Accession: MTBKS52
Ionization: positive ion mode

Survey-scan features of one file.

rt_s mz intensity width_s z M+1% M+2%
418 114.971 9.1e0 6 - - -
418 156.011 7.1e0 4 - - -
418 113.018 6.1e0 8 - - -
420 185.988 1.7e1 5 - - -
420 100.009 7.1e0 4 - - -
420 153.002 6.1e0 10 - - -
421 184.992 1.0e1 5 - - -
422 155.002 4.1e1 23 - - -
422 100.511 1.7e1 14 - - -
422 303.895 8.1e0 6 - - -
422 213.892 5.1e0 5 - - -
424 139.028 5.1e0 5 - - -
424 111.983 2.4e1 17 - - -
425 182.985 3.4e1 9 - - -
425 139.982 2.5e1 5 - - -
425 143.955 8.7e0 3 - - -
426 156.984 1.4e1 4 - - -
428 177.130 1.2e1 4 - - -
428 213.152 1.2e1 5 - - -
428 301.074 1.5e1 5 - - -
428 159.120 1.3e1 5 - - -
428 112.963 1.3e1 4 - - -
429 102.093 2.6e1 11 - - -
429 201.017 3.1e1 4 - - -
430 163.042 1.0e1 5 - - -
430 257.208 1.0e1 3 - - -
431 115.967 2.0e1 12 - - -
431 112.519 9.1e0 6 - - -
432 112.017 3.7e1 13 - - -
432 294.220 1.4e1 4 - - -
433 159.971 1.5e1 6 - - -
433 208.953 6.1e0 3 - - -
434 236.942 6.1e0 5 - - -
435 113.022 5.8e0 6 - - -
435 169.982 1.6e1 14 - - -
436 111.524 1.0e1 4 - - -
436 527.162 3.9e1 4 1 49 -
437 155.000 3.9e1 7 - - -
437 115.974 1.2e1 5 - - -
437 147.967 1.0e1 4 - - -
438 171.994 1.3e1 4 - - -
439 102.094 2.5e1 26 - - -
439 165.985 6.4e0 6 - - -
440 503.202 6.1e0 4 - - -
440 147.971 9.1e0 3 - - -
440 165.994 6.1e0 4 - - -
441 241.893 1.4e1 5 - - -
441 112.519 9.1e0 4 - - -
441 130.012 7.1e0 4 - - -
442 142.970 1.6e1 4 - - -
442 102.131 5.1e0 3 - - -
443 110.021 2.6e1 30 - - -
443 115.964 2.0e1 5 - - -
444 201.012 3.6e1 7 - - -
444 100.511 1.8e1 12 - - -
446 111.987 2.5e1 6 - - -
446 208.942 7.1e0 4 - - -
447 149.964 9.1e0 4 - - -
448 169.975 1.4e1 9 - - -
448 112.523 6.1e0 4 - - -
448 165.127 1.8e1 5 - - -
448 159.967 1.0e1 3 - - -
449 100.016 6.1e0 5 - - -
449 241.885 1.8e1 11 - - -
449 112.963 1.2e1 10 - - -
450 130.973 3.8e1 5 - - -
450 236.951 8.2e0 5 - - -
450 111.515 9.0e0 3 - - -
451 109.026 5.1e0 2 - - -
451 113.020 5.9e0 6 - - -
452 303.890 7.1e0 5 - - -
452 156.002 6.1e0 4 - - -
452 139.960 5.8e0 4 - - -
452 267.072 1.6e1 5 - - -
452 612.297 1.0e1 3 - - -
452 107.090 7.1e0 4 - - -
453 149.135 3.8e1 4 - - -
453 159.123 1.3e1 4 - - -
453 716.414 8.5e0 3 - - -
454 169.982 1.6e1 13 - - -
454 158.005 1.3e1 4 - - -
454 259.214 5.1e0 4 - - -
455 100.012 8.1e0 3 - - -
455 160.971 6.1e0 4 - - -
455 147.125 6.1e0 6 - - -
456 182.987 4.0e1 28 - - -
456 165.135 1.3e1 6 - - -
456 185.988 1.9e1 8 - - -
457 266.068 2.5e1 5 - - -
458 139.030 5.1e0 5 - - -
458 159.971 1.3e1 4 - - -
459 353.229 1.9e1 3 - - -
459 303.891 1.1e1 5 - - -
459 117.962 1.0e1 8 - - -
460 182.985 3.2e1 3 - - -
460 269.090 1.6e1 4 - - -
460 195.142 3.0e1 4 - - -
460 241.886 1.5e1 5 - - -
460 133.102 7.1e0 4 - - -
461 227.132 1.8e1 8 - - -
461 186.959 3.5e1 10 - - -
461 277.217 2.8e1 4 - - -
462 111.984 2.2e1 9 - - -
462 126.957 6.1e0 4 - - -
462 102.092 2.4e1 9 - - -
462 185.992 1.9e1 12 - - -
463 161.134 2.5e1 3 - - -
463 100.014 7.1e0 5 - - -
463 110.519 5.1e0 10 - - -
464 112.970 8.6e0 5 - - -
464 245.854 5.1e0 5 - - -
465 182.987 3.3e1 9 - - -
465 125.971 6.1e0 4 - - -
466 112.019 4.4e1 6 - - -
467 202.012 6.1e0 6 - - -
468 100.511 2.0e1 20 - - -
468 139.966 1.2e1 5 - - -
468 117.963 1.0e1 4 - - -
468 107.075 5.1e0 3 - - -
469 100.014 6.1e0 3 - - -
469 169.982 1.1e1 3 - - -
470 112.957 8.1e0 2 - - -
470 125.963 5.1e0 4 - - -
471 110.021 2.8e1 20 - - -
471 115.963 1.3e1 3 - - -
472 111.985 2.4e1 5 - - -
472 453.807 6.1e0 2 - - -
472 639.247 1.3e1 4 - - -
473 115.970 1.8e1 7 - - -
473 549.307 3.8e1 7 - - -
473 112.020 3.7e1 8 - - -
473 117.939 5.1e0 7 - - -
474 567.332 1.8e1 5 - - -
474 140.958 6.1e0 5 - - -
474 259.908 5.1e0 4 - - -
475 241.891 2.1e1 5 - - -
475 243.892 7.1e0 4 - - -
475 201.009 3.0e1 5 - - -
476 101.072 6.1e0 5 - - -
477 112.521 7.4e0 3 - - -
477 185.994 1.9e1 7 - - -
477 114.975 1.4e1 6 - - -
477 102.013 7.1e0 4 - - -
478 113.017 5.9e0 5 - - -
479 182.984 3.7e1 7 - - -
479 171.993 8.0e0 3 - - -
479 101.509 5.1e0 5 - - -
479 159.971 1.1e1 6 - - -
480 184.983 1.3e1 4 - - -
480 117.963 9.1e0 3 - - -
481 169.980 1.7e1 4 - - -
481 111.519 1.0e1 5 - - -
482 115.966 2.8e1 8 - - -
483 208.946 5.6e0 3 - - -
483 128.037 5.1e0 4 - - -
484 113.017 7.1e0 4 - - -
484 112.962 1.3e1 5 - - -
484 117.959 1.2e1 6 - - -
484 144.980 6.1e0 6 - - -
485 149.032 9.1e0 3 - - -
485 112.520 8.1e0 4 - - -
485 139.986 2.4e1 5 - - -
485 184.986 1.3e1 5 - - -
485 124.960 5.1e0 3 - - -
486 169.976 2.0e1 3 - - -
486 139.993 1.7e1 6 - - -
486 100.020 5.2e0 5 - - -
487 143.967 1.8e1 6 - - -
487 540.253 6.1e0 4 - - -
487 258.893 1.3e1 2 - - -
488 182.991 3.3e1 4 - - -
488 112.522 7.1e0 3 - - -
489 576.140 1.3e1 6 - - -
489 110.521 8.1e0 8 - - -
489 112.959 1.5e1 5 - - -
489 242.885 7.1e0 6 - - -
490 165.989 6.1e0 3 - - -
490 182.989 4.3e1 5 - - -
490 100.011 8.1e0 19 - - -
491 111.523 1.4e1 10 - - -
492 102.094 2.4e1 22 - - -
492 113.013 9.0e0 6 - - -
492 201.013 3.6e1 4 - - -
492 156.964 7.1e0 6 - - -
493 141.004 1.0e1 3 - - -
493 126.971 6.1e0 4 - - -
493 110.020 2.8e1 16 - - -
493 169.981 1.4e1 3 - - -
494 115.964 1.7e1 6 - - -
494 155.997 9.1e0 4 - - -
495 158.008 1.3e1 6 - - -
495 101.507 5.6e0 6 - - -
496 159.973 9.1e0 4 - - -
497 102.091 2.1e1 4 - - -
497 107.071 5.5e0 5 - - -
497 140.997 1.2e1 4 - - -
497 116.972 5.1e0 7 - - -
498 130.971 4.5e1 23 - - -
498 182.988 3.9e1 3 - - -
498 126.963 6.1e0 4 - - -
